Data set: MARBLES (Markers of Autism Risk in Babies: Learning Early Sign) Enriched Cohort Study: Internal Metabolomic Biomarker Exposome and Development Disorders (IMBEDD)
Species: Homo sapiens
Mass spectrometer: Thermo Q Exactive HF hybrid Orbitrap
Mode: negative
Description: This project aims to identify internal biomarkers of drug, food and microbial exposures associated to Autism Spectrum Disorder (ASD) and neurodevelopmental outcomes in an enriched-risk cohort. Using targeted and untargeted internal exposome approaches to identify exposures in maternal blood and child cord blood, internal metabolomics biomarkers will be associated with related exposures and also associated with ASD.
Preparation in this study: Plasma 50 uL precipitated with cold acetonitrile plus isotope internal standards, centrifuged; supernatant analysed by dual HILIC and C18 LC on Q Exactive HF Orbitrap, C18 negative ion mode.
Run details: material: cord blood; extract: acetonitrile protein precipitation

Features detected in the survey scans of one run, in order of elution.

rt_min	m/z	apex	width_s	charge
3.91	301.218	4.7e4	6	-
3.91	304.138	4.3e4	4	-
3.91	122.033	2.4e4	2	-
3.92	117.210	3.5e5	1	-
3.92	117.231	1.6e5	2	-
3.92	117.209	1.4e5	2	-
3.92	400.225	1.3e5	4	-
3.92	387.195	6.2e4	3	-
3.92	99.115	4.8e4	2	-
3.92	374.192	4.2e4	3	-
3.92	88.040	3.7e4	2	-
3.92	181.054	3.2e4	1	-
3.92	113.025	3.1e4	3	-
3.92	556.328	2.9e4	3	-
3.92	423.276	2.9e4	2	-
3.92	607.474	6.9e4	3	-
3.92	172.998	3.9e4	3	-
3.92	193.801	3.4e4	3	-
3.93	269.212	3.2e4	5	-
3.93	371.221	1.4e5	4	1
3.93	219.176	8.4e4	6	-
3.93	117.190	7.7e4	1	-
3.93	540.095	6.9e4	12	-
3.93	868.611	3.7e4	2	-
3.93	221.067	2.9e4	5	-
3.93	399.221	5.9e5	4	-
3.93	540.561	7.7e4	14	-
3.93	622.336	6.9e4	8	-
3.93	304.334	4.5e4	4	-
3.93	807.507	3.9e4	3	-
3.93	625.298	2.8e4	4	-
3.93	246.075	2.6e4	6	-
3.94	413.307	2.0e5	4	1
3.94	117.188	1.3e5	1	-
3.94	339.210	5.4e4	4	-
3.94	117.167	5.3e4	1	-
3.94	145.038	3.6e4	2	-
3.94	269.249	3.0e4	4	-
3.94	602.347	2.7e4	3	-
3.94	92.007	2.6e4	3	-
3.94	136.991	2.6e4	2	-
3.94	116.929	4.6e5	8	-
3.94	361.260	1.5e5	4	1
3.94	459.312	9.6e4	4	-
3.94	557.356	3.5e4	2	-
3.94	579.351	3.5e4	3	-
3.94	540.253	3.3e4	2	-
3.94	484.376	3.0e4	1	-
3.94	117.156	3.0e4	1	-
3.94	606.579	2.9e4	1	-
3.95	859.530	6.7e4	3	-
3.95	167.056	3.4e4	5	-
3.95	239.086	2.8e4	2	-
3.95	117.233	1.4e5	2	-
3.96	127.001	3.6e5	18	-
3.96	399.276	8.2e4	3	1
3.96	449.313	4.8e4	3	-
3.96	257.975	3.5e4	2	-
3.96	218.964	3.0e4	3	-
3.96	857.523	4.1e5	4	1
3.96	287.223	2.5e5	5	1
3.96	460.316	4.4e4	3	-
3.97	482.316	4.3e4	1	-
3.97	94.512	4.3e4	4	-
3.97	468.334	3.5e4	5	-
3.97	225.062	2.7e4	3	-
3.97	117.187	1.1e5	2	-
3.97	842.596	3.9e4	2	-
3.97	419.284	3.4e4	2	-
3.97	117.211	5.0e5	3	-
3.97	413.291	5.5e4	2	-
3.97	282.242	5.3e4	2	-
3.97	537.417	4.7e4	3	-
3.97	831.598	3.3e4	3	-
3.98	480.310	4.7e5	8	1
3.98	774.569	3.8e5	4	1
3.98	327.246	3.0e5	5	-
3.98	363.195	9.8e4	5	-
3.98	583.474	9.4e4	3	-
3.98	361.237	6.7e4	1	-
3.98	559.475	4.6e5	3	-
3.98	117.231	2.2e5	4	-
3.98	117.188	1.3e5	1	-
3.98	117.206	9.0e4	2	-
3.99	117.209	5.7e5	1	-
3.99	280.149	1.1e5	5	-
3.99	117.205	9.2e4	2	-
3.99	468.830	6.8e4	6	-
3.99	467.304	4.0e4	2	-
3.99	277.987	4.0e4	2	-
3.99	207.012	3.2e4	4	-
3.99	242.339	2.2e4	5	-
3.99	347.221	2.7e5	5	1
3.99	117.232	2.4e5	2	-
3.99	117.189	1.8e5	3	-
3.99	445.333	7.2e4	3	-
3.99	242.342	4.8e4	5	-
3.99	328.247	4.1e4	3	-
3.99	278.236	3.2e4	5	-
4.00	685.530	6.8e4	3	1
